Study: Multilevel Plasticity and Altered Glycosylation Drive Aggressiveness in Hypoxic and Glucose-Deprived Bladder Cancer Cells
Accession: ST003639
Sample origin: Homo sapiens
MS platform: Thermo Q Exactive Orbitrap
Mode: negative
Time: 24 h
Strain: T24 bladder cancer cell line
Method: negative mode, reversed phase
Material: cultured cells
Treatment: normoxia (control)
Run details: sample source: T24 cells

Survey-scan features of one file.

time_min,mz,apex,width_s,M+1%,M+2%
0.02,241.8942,1.2e5,40,-,-
0.04,178.9530,6.0e4,9,-,-
0.06,367.8365,1.6e5,36,-,-
0.06,178.9841,1.3e5,17,-,-
0.08,106.9922,3.6e5,36,-,-
0.08,210.9499,3.4e5,42,-,-
0.08,125.8724,2.8e5,40,-,-
0.08,369.8620,1.4e5,39,-,-
0.08,353.8496,1.2e5,36,-,-
0.08,357.8087,5.3e4,7,-,-
0.08,322.8642,5.1e4,9,-,-
0.11,161.9253,3.8e5,43,-,-
0.11,343.8463,1.3e5,40,-,-
0.11,436.8179,7.5e4,17,-,-
0.11,271.8882,6.2e4,9,-,-
0.11,161.9328,5.8e4,8,-,-
0.11,182.9667,5.6e4,29,-,-
0.11,372.9896,5.6e4,12,-,-
0.11,144.9088,5.3e4,10,-,-
0.11,327.8784,5.2e4,16,-,-
0.13,150.9886,6.8e4,13,-,-
0.13,267.8756,5.2e4,16,-,-
0.15,180.9817,3.5e5,36,-,-
0.15,295.9064,3.2e5,36,-,-
0.15,239.9159,2.3e5,36,-,-
0.15,441.7912,1.5e5,36,-,-
0.15,152.9865,1.4e5,36,-,-
0.15,317.8813,9.3e4,35,-,-
0.15,243.9090,7.4e4,35,-,-
0.15,196.9211,6.7e4,35,-,-
0.15,340.9213,5.4e4,12,-,-
0.15,484.7634,4.7e4,12,-,-
0.17,267.9113,5.7e5,36,-,-
0.17,263.8896,2.0e5,39,-,-
0.17,311.8343,1.8e5,40,-,-
0.17,195.8944,1.8e5,38,-,-
0.17,314.8187,1.5e5,36,-,-
0.17,498.7857,1.2e5,39,-,-
0.17,367.7870,9.7e4,35,-,-
0.17,295.8442,6.9e4,12,-,-
0.17,342.8159,6.5e4,28,-,-
0.17,469.7990,6.1e4,30,-,-
0.17,454.8056,6.1e4,33,-,-
0.19,180.9125,2.5e5,39,-,-
0.19,156.9388,2.4e5,36,-,-
0.19,234.8563,1.8e5,40,-,-
0.19,308.8747,1.6e5,39,-,-
0.19,205.9235,1.3e5,38,-,-
0.19,341.8668,1.2e5,40,-,-
0.22,170.8838,2.7e5,39,-,-
0.22,178.9694,1.6e5,36,-,-
0.22,359.8720,1.3e5,39,-,-
0.22,304.9082,8.0e4,21,-,-
0.22,297.9318,6.0e4,15,-,-
0.24,184.9341,2.7e5,36,-,-
0.24,246.9659,1.6e5,36,-,-
0.24,147.9385,1.3e5,39,-,-
0.24,147.9415,1.2e5,38,-,-
0.24,92.9190,6.4e4,8,-,-
0.24,413.8421,4.9e4,14,-,-
0.24,188.8531,4.7e4,15,-,-
0.26,168.9487,2.9e5,36,-,-
0.26,300.8912,2.5e5,36,-,-
0.26,230.8827,2.2e5,38,-,-
0.26,375.8449,1.6e5,42,-,-
0.26,291.8669,1.3e5,38,-,-
0.26,207.9414,5.5e4,27,-,-
0.26,269.9075,4.9e4,9,-,-
0.28,119.9144,1.6e5,42,-,-
0.28,257.8826,7.7e4,34,-,-
0.28,176.9619,6.9e4,8,-,-
0.28,296.8406,5.6e4,28,-,-
0.30,101.9510,1.5e5,39,-,-
0.30,219.8629,1.1e5,40,-,-
0.30,327.8488,1.1e5,36,-,-
0.30,179.0416,9.2e4,35,-,-
0.30,268.8748,6.8e4,31,-,-
0.30,257.9201,6.6e4,35,-,-
0.30,273.8679,4.8e4,12,-,-
0.33,252.9466,4.4e5,36,-,-
0.33,213.8879,4.0e5,41,-,-
0.33,240.9030,3.9e5,40,-,-
0.33,144.9427,3.3e5,39,-,-
0.33,194.9053,3.1e5,39,-,-
0.33,370.8701,2.7e5,37,-,-
0.33,225.0020,2.0e5,35,-,-
0.33,125.8983,1.9e5,40,-,-
0.33,343.8230,1.5e5,37,-,-
0.33,152.8945,1.5e5,39,-,-
0.33,203.9369,1.2e5,39,-,-
0.33,198.8898,1.1e5,39,-,-
0.33,316.8022,1.0e5,35,-,-
0.33,234.9172,9.3e4,35,-,-
0.33,341.8189,6.3e4,22,-,-
0.33,246.8649,6.1e4,13,-,-
0.33,305.9105,5.9e4,21,-,-
0.33,154.9469,5.2e4,27,-,-
0.35,134.9873,4.6e5,36,-,-
0.35,167.9727,4.2e5,36,-,-
0.35,212.8848,3.5e5,38,-,-
0.35,175.9593,3.3e5,39,-,-
0.35,178.9905,2.0e5,28,-,-
0.35,229.9595,2.0e5,35,-,-
0.35,267.8994,1.9e5,36,-,-
0.35,250.8590,1.8e5,37,-,-
0.35,300.8331,1.1e5,36,-,-
0.35,339.8410,9.8e4,36,-,-
0.35,247.8855,6.3e4,9,-,-
0.35,166.8914,6.1e4,28,-,-
0.35,424.8196,6.0e4,17,-,-
0.35,161.9328,5.8e4,21,-,-
0.35,337.8924,5.7e4,13,-,-
0.35,118.9654,5.1e4,33,-,-
0.37,192.9327,1.1e5,36,-,-
0.37,137.9095,5.6e4,22,-,-
0.37,295.8441,5.6e4,17,-,-
0.37,285.8782,5.2e4,18,-,-
0.39,235.9610,7.0e4,35,-,-
0.39,155.0264,6.3e4,35,-,-
0.39,174.9632,5.9e4,11,-,-
0.39,181.8993,5.0e4,18,-,-
0.41,195.8881,1.6e5,39,-,-
0.41,269.9369,9.5e4,35,-,-
0.41,356.8433,5.8e4,33,-,-
0.44,104.9271,5.6e5,42,-,-
0.44,178.9632,2.1e5,30,-,-
0.44,313.8136,1.8e5,39,-,-
0.44,150.9718,8.8e4,21,-,-
0.44,151.9041,6.2e4,35,-,-
0.44,376.8142,6.2e4,24,-,-
0.44,198.8809,5.9e4,25,-,-
0.44,353.8959,5.3e4,12,-,-
0.46,181.9172,1.5e5,40,-,-
0.46,153.9120,1.4e5,40,-,-
0.46,369.8742,1.1e5,36,-,-
0.46,150.9765,7.0e4,24,-,-
0.46,120.8980,6.1e4,22,-,-
0.46,212.9162,6.0e4,35,-,-
0.46,150.9773,5.8e4,12,-,-
0.46,288.8071,5.6e4,15,-,-
0.48,226.9184,4.6e5,39,-,-
0.48,140.9855,3.2e5,41,-,-
0.48,178.9920,1.9e5,9,-,-
0.48,209.9355,1.3e5,42,-,-
0.48,221.8428,1.1e5,40,-,-
0.48,174.9480,7.0e4,12,-,-
0.48,207.9487,6.1e4,14,-,-
0.48,295.8328,5.9e4,34,-,-
0.48,283.8526,5.8e4,28,-,-
0.48,146.0242,4.8e4,13,-,-
0.50,155.8966,2.8e5,38,-,-
0.50,178.9661,2.0e5,20,-,-
0.50,178.9863,1.6e5,22,-,-
0.50,174.9425,8.7e4,20,-,-
0.50,174.9638,7.0e4,11,-,-
0.50,190.9135,6.3e4,12,-,-
0.50,174.8650,6.3e4,16,-,-
0.50,229.9644,5.6e4,12,-,-
0.52,213.8753,1.3e5,39,-,-
0.52,225.9094,9.7e4,36,-,-
0.52,150.9887,6.3e4,5,-,-
0.52,456.7555,6.1e4,24,-,-
0.52,242.8767,6.1e4,8,-,-
0.52,526.7487,5.5e4,14,-,-
0.54,166.9240,2.8e5,39,-,-
0.54,213.8833,2.1e5,39,-,-
0.54,342.8251,1.1e5,36,-,-
0.54,92.9190,6.2e4,12,-,-
0.54,436.8180,4.8e4,13,-,-
0.57,222.9136,3.7e5,39,-,-
0.57,232.8592,2.8e5,40,-,-
0.57,342.8452,2.8e5,38,-,-
0.57,299.8253,1.5e5,37,-,-
0.57,287.7995,1.2e5,36,-,-
0.57,336.8810,1.1e5,36,-,-
0.57,131.0707,5.2e4,22,-,-
0.59,123.9012,5.8e5,40,-,-
0.59,195.9062,5.7e5,40,-,-
0.59,324.8473,3.9e5,39,-,-
0.59,223.9123,3.6e5,39,-,-
0.59,191.8551,3.4e5,38,-,-
0.59,143.8646,3.1e5,38,-,-
0.59,257.9019,2.2e5,38,-,-
0.59,135.9458,2.2e5,43,-,-
0.59,215.8804,1.8e5,39,-,-
0.59,127.8695,1.6e5,40,-,-
0.59,135.9123,1.0e5,38,-,-
0.59,317.8233,9.8e4,36,-,-
0.59,232.8795,8.8e4,35,-,-
0.59,184.8766,7.3e4,29,-,-
0.59,100.9525,6.8e4,25,-,-
0.59,308.8995,6.2e4,24,-,-
0.59,144.9088,5.7e4,7,-,-
0.59,454.8199,5.0e4,12,-,-
0.61,178.9158,3.5e5,40,-,-
0.61,87.9243,3.1e5,41,-,-
0.63,293.9053,4.4e5,5,-,-
0.63,163.9410,4.2e5,43,-,-
0.63,354.8927,3.3e5,5,-,-
0.63,303.9131,2.9e5,7,-,-
